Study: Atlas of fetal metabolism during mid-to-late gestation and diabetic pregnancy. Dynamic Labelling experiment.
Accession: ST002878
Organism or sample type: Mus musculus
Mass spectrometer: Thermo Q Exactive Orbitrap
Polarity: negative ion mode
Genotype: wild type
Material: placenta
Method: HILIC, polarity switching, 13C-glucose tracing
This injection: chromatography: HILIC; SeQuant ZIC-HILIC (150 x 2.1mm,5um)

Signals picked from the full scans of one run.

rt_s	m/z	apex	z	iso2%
1374	133.0505	7.8e4	-	-
1374	189.0769	7.5e4	-	-
1374	120.0189	7.5e4	-	-
1374	178.0609	7.3e4	-	-
1374	112.0390	7.2e4	-	-
1374	72.0077	7.0e4	-	-
1374	173.0455	6.8e4	-	-
1374	159.0663	6.8e4	-	-
1374	100.0025	6.8e4	-	-
1374	135.0549	6.3e4	-	-
1374	111.0549	6.2e4	-	-
1374	151.0499	6.2e4	-	-
1374	138.0658	6.0e4	-	-
1374	116.0240	5.9e4	-	-
1374	191.0562	5.8e4	-	-
1374	179.0561	5.8e4	-	-
1374	147.0662	5.8e4	-	-
1374	149.0342	5.7e4	-	-
1374	100.0390	5.6e4	-	-
1374	108.0553	5.4e4	-	-
1374	177.0769	5.3e4	-	-
1374	85.0029	5.3e4	-	-
1374	193.0718	5.0e4	-	-
1374	384.8744	4.9e4	-	-
1374	155.0448	4.7e4	-	-
1374	94.0284	4.7e4	-	-
1374	144.0553	4.7e4	-	-
1374	154.0608	4.6e4	-	-
1374	135.0298	4.3e4	-	-
1374	115.0499	4.2e4	-	-
1374	168.0401	3.7e4	-	-
1374	180.0402	3.7e4	-	-
1374	146.0710	3.5e4	-	-
1374	201.0768	3.5e4	-	-
1374	101.0342	3.5e4	-	-
1374	137.0453	3.5e4	-	-
1374	214.0724	3.5e4	-	-
1374	97.0029	3.4e4	-	-
1374	216.0879	3.3e4	-	-
1374	84.0077	3.3e4	-	-
1374	173.0817	3.2e4	-	-
1374	129.0291	3.2e4	-	-
1374	188.0565	3.0e4	-	-
1374	94.0032	3.0e4	-	-
1374	141.0655	2.9e4	-	-
1374	158.0345	2.9e4	-	-
1374	147.0299	2.9e4	-	-
1374	143.0448	2.8e4	-	-
1374	127.0386	2.7e4	-	-
1374	154.0495	2.6e4	-	-
1374	351.8886	2.4e4	-	-
1374	124.0137	2.3e4	-	-
1374	167.0448	2.3e4	-	-
1374	232.0829	2.2e4	-	-
1374	84.0189	2.2e4	-	-
1374	474.8459	2.2e4	-	-
1374	142.0495	2.2e4	-	-
1374	170.0557	2.1e4	-	-
1374	87.0550	2.1e4	-	-
1374	169.0604	1.9e4	-	-
1374	192.0766	1.7e4	-	-
1374	115.0135	1.7e4	-	-
1374	106.0158	1.6e4	-	-
1374	141.0543	1.5e4	-	-
1374	801.8378	1.5e4	-	-
1378	291.1989	1.1e5	-	-
1378	272.8824	1.1e5	-	-
1378	241.2162	9.9e4	-	-
1378	82.0396	9.5e4	-	-
1378	297.2424	7.3e4	-	-
1378	90.0084	5.5e4	-	-
1378	277.1833	4.7e4	-	-
1378	199.0057	4.0e4	-	-
1378	192.9101	3.6e4	-	-
1378	136.9900	3.1e4	-	-
1378	198.0772	3.0e4	-	-
1378	96.0553	2.6e4	-	-
1378	540.8176	2.5e4	-	-
1378	135.0662	2.5e4	-	-
1378	125.0593	2.1e4	-	-
1378	109.0281	2.0e4	-	-
1378	128.0702	1.7e4	-	-
1378	110.0709	1.5e4	-	-
1378	153.0907	1.4e4	-	-
1378	137.0592	1.3e4	-	-
1381	148.9511	1.7e5	-	-
1381	269.2478	1.6e5	-	-
1381	77.9682	1.3e5	-	-
1381	176.9404	1.2e5	-	-
1381	381.2017	1.2e5	-	-
1381	207.1378	1.1e5	-	-
1381	260.1283	1.1e5	-	-
1381	232.9236	9.3e4	-	-
1381	79.9555	9.1e4	-	-
1381	78.9654	8.8e4	-	-
1381	110.9384	8.3e4	-	-
1381	272.0177	8.1e4	-	-
1381	253.1437	7.7e4	-	-
1381	173.9561	6.7e4	-	-
1381	351.1914	6.4e4	-	-
